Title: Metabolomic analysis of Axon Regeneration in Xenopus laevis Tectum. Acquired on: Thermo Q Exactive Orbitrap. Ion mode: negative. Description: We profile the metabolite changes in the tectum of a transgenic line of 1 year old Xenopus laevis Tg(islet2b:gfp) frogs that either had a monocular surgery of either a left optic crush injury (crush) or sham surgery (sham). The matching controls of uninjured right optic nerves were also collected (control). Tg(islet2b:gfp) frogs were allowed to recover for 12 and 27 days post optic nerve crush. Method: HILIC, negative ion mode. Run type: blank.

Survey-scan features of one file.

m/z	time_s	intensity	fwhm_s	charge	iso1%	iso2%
228.0642	850	9.2e2	12	-	-	-
254.9057	850	6.7e2	9	-	-	-
162.8416	854	7.0e3	5	-	-	-
190.8941	856	6.7e3	15	-	-	-
167.8360	856	6.5e3	12	-	-	-
115.9196	856	3.8e3	10	-	-	-
102.9557	860	7.5e3	7	-	-	-
144.0343	860	1.7e3	30	-	-	-
130.9557	860	1.6e3	15	-	-	-
90.9791	860	9.3e2	25	-	-	-
87.7302	860	6.8e2	21	-	-	-
87.7320	860	5.3e2	18	-	-	-
219.8552	862	2.3e4	8	-	-	-
205.8394	862	1.9e4	13	-	-	-
136.8622	862	1.9e4	16	-	-	-
207.8364	862	1.9e4	13	-	-	-
161.8415	862	1.8e4	15	-	-	-
159.8444	862	1.7e4	15	-	-	-
180.9725	862	1.7e4	12	-	-	-
198.8080	862	1.5e4	13	-	-	-
259.8165	862	1.3e4	15	-	-	-
188.8970	862	1.3e4	25	-	-	-
116.9274	862	1.2e4	24	-	-	-
162.8417	862	1.2e4	15	1	13	101
123.9011	862	1.0e4	15	-	-	-
127.0003	862	9.5e3	12	-	-	-
140.9119	862	9.0e3	10	-	-	-
248.9606	862	8.5e3	13	-	-	-
119.9459	862	8.5e3	16	-	-	-
136.8610	862	7.2e3	15	-	-	-
182.0220	862	7.0e3	18	-	-	-
142.9089	862	6.9e3	16	-	-	-
186.1032	862	6.4e3	16	-	-	-
203.7987	862	6.0e3	15	-	-	-
223.8493	862	5.9e3	8	-	-	-
129.9748	862	5.6e3	7	-	-	-
209.8335	862	5.4e3	13	-	-	-
163.8385	862	5.3e3	15	-	-	-
125.8993	862	4.5e3	27	-	-	-
170.9436	862	4.4e3	16	-	-	-
166.8344	862	4.0e3	18	-	-	-
231.9316	862	3.5e3	16	-	-	-
150.8858	862	3.5e3	15	-	-	-
152.8829	862	3.4e3	15	-	-	-
256.9944	862	3.2e3	16	-	-	-
138.8592	862	2.9e3	16	-	-	-
316.9482	862	2.7e3	12	-	-	-
179.8413	862	2.7e3	12	-	-	-
256.8222	862	2.3e3	12	-	-	-
253.8270	862	2.2e3	15	-	-	-
156.0558	862	2.1e3	10	-	-	-
158.8459	862	2.1e3	13	-	-	-
443.6788	862	1.9e3	10	-	-	-
179.9022	862	1.8e3	7	-	-	-
233.9182	862	1.6e3	7	-	-	-
157.8717	862	1.6e3	12	-	-	-
228.9028	862	1.4e3	7	-	-	-
135.0749	862	1.4e3	10	-	-	-
168.8314	862	1.3e3	7	-	-	-
437.6881	862	1.2e3	10	-	-	-
469.7129	862	8.0e2	13	-	-	-
209.0040	862	7.8e2	17	-	-	-
218.9288	862	7.3e2	18	-	-	-
132.8992	864	2.9e3	16	-	-	-
92.9268	866	2.0e4	5	-	-	-
128.9586	866	1.2e4	10	-	-	-
94.9239	866	1.2e4	5	-	-	-
94.9893	866	6.1e3	5	-	-	-
108.9009	866	2.6e3	16	-	-	-
70.9448	866	2.5e3	31	-	-	-
169.8733	866	2.4e3	15	-	-	-
264.9347	866	2.3e3	12	-	-	-
88.0028	866	2.0e3	16	-	-	-
96.9210	866	1.7e3	13	-	-	-
96.9589	866	1.6e3	13	-	-	-
160.9149	866	1.4e3	21	-	-	-
126.9794	866	1.0e3	13	-	-	-
75.0075	866	1.0e3	13	-	-	-
192.0509	866	8.4e2	12	-	-	-
89.0232	866	8.4e2	18	-	-	-
91.0108	866	6.7e2	13	-	-	-
160.8412	867	1.7e4	7	-	-	-
158.9903	867	8.9e3	18	-	-	-
119.0339	867	8.1e3	12	-	-	-
196.9465	867	2.2e3	21	-	-	-
312.9733	867	8.4e2	15	-	-	-
210.9314	867	5.2e2	13	-	-	-
243.7551	867	5.1e2	10	-	-	-
164.8368	869	3.3e3	16	-	-	-
135.0190	869	5.4e2	26	-	-	-
160.8412	871	1.7e4	6	-	-	-
190.8941	871	8.8e3	13	-	-	-
140.9119	871	6.6e3	8	-	-	-
164.8387	871	5.7e3	6	-	-	-
188.8970	872	1.6e4	14	-	-	-
87.7259	872	7.5e2	59	-	-	-
80.9731	874	2.3e3	14	-	-	-
789.5119	874	1.5e3	6	-	-	-
132.8991	877	2.0e3	8	-	-	-
137.8908	879	1.9e3	23	-	-	-
